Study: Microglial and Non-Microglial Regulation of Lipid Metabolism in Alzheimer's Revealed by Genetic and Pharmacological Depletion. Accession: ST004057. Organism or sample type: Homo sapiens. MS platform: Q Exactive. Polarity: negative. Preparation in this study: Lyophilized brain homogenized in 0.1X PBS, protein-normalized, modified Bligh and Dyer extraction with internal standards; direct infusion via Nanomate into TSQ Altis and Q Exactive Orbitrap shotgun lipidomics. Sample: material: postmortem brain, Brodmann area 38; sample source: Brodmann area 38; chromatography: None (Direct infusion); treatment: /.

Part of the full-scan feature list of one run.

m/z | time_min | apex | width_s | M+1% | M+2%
738.495 | 3.64 | 1.7e5 | 12 | 55 | 18
892.611 | 3.65 | 8.9e4 | 16 | - | -
675.936 | 3.65 | 7.7e4 | 7 | - | -
712.982 | 3.65 | 6.4e4 | 10 | - | -
749.989 | 3.66 | 1.2e5 | 13 | - | -
557.058 | 3.68 | 1.7e5 | 7 | - | -
558.962 | 3.68 | 6.4e4 | 12 | 49 | -
792.546 | 3.70 | 8.3e4 | 5 | - | -
742.532 | 3.70 | 8.3e4 | 9 | - | -
777.557 | 3.70 | 7.9e4 | 16 | - | -
699.490 | 3.71 | 7.8e4 | 15 | - | -
776.502 | 3.71 | 7.5e4 | 11 | - | -
925.917 | 3.71 | 6.6e4 | 10 | - | -
735.472 | 3.71 | 6.3e4 | 23 | - | -
620.413 | 3.72 | 1.0e5 | 14 | 43 | -
724.982 | 3.72 | 1.0e5 | 20 | - | -
565.342 | 3.72 | 7.6e4 | 12 | - | -
588.275 | 3.72 | 6.6e4 | 12 | - | -
602.504 | 3.72 | 7.6e4 | 18 | - | -
629.369 | 3.73 | 8.9e4 | 8 | - | -
792.547 | 3.75 | 7.1e4 | 10 | - | -
841.571 | 3.80 | 7.3e4 | 5 | - | -
904.647 | 3.85 | 8.9e4 | 6 | - | -
562.515 | 3.89 | 8.6e4 | 7 | - | -
588.274 | 3.89 | 6.7e4 | 6 | - | -
810.522 | 3.90 | 6.2e5 | 10 | - | -
564.339 | 3.90 | 2.6e5 | 7 | 32 | -
982.835 | 3.90 | 2.4e5 | 6 | 27 | -
840.560 | 3.90 | 1.7e5 | 6 | - | -
916.844 | 3.90 | 1.6e5 | 6 | 20 | -
695.471 | 3.90 | 1.6e5 | 6 | 14 | -
815.557 | 3.90 | 1.4e5 | 10 | - | -
832.506 | 3.90 | 1.4e5 | 6 | - | -
835.580 | 3.90 | 1.3e5 | 7 | - | -
715.320 | 3.90 | 1.3e5 | 6 | - | -
659.544 | 3.90 | 1.2e5 | 6 | - | -
910.545 | 3.90 | 1.1e5 | 10 | 67 | -
915.489 | 3.90 | 1.1e5 | 6 | - | -
866.584 | 3.90 | 1.1e5 | 10 | - | -
725.989 | 3.90 | 1.0e5 | 6 | - | -
565.278 | 3.90 | 9.3e4 | 6 | - | -
792.547 | 3.90 | 9.3e4 | 4 | - | -
750.494 | 3.90 | 9.1e4 | 3 | 90 | -
882.520 | 3.90 | 8.5e4 | 3 | - | -
713.304 | 3.90 | 7.9e4 | 6 | - | -
914.576 | 3.90 | 7.8e4 | 4 | - | -
776.502 | 3.90 | 7.3e4 | 6 | - | -
722.507 | 3.90 | 7.1e4 | 7 | - | -
842.584 | 3.90 | 6.7e4 | 3 | - | -
713.487 | 3.90 | 6.3e4 | 10 | - | -
976.775 | 3.90 | 6.2e4 | 6 | - | -
892.922 | 3.91 | 9.0e4 | 6 | - | -
809.510 | 3.91 | 8.3e4 | 10 | - | -
749.473 | 3.92 | 1.8e5 | 11 | 30 | -
859.520 | 3.96 | 6.9e4 | 12 | - | -
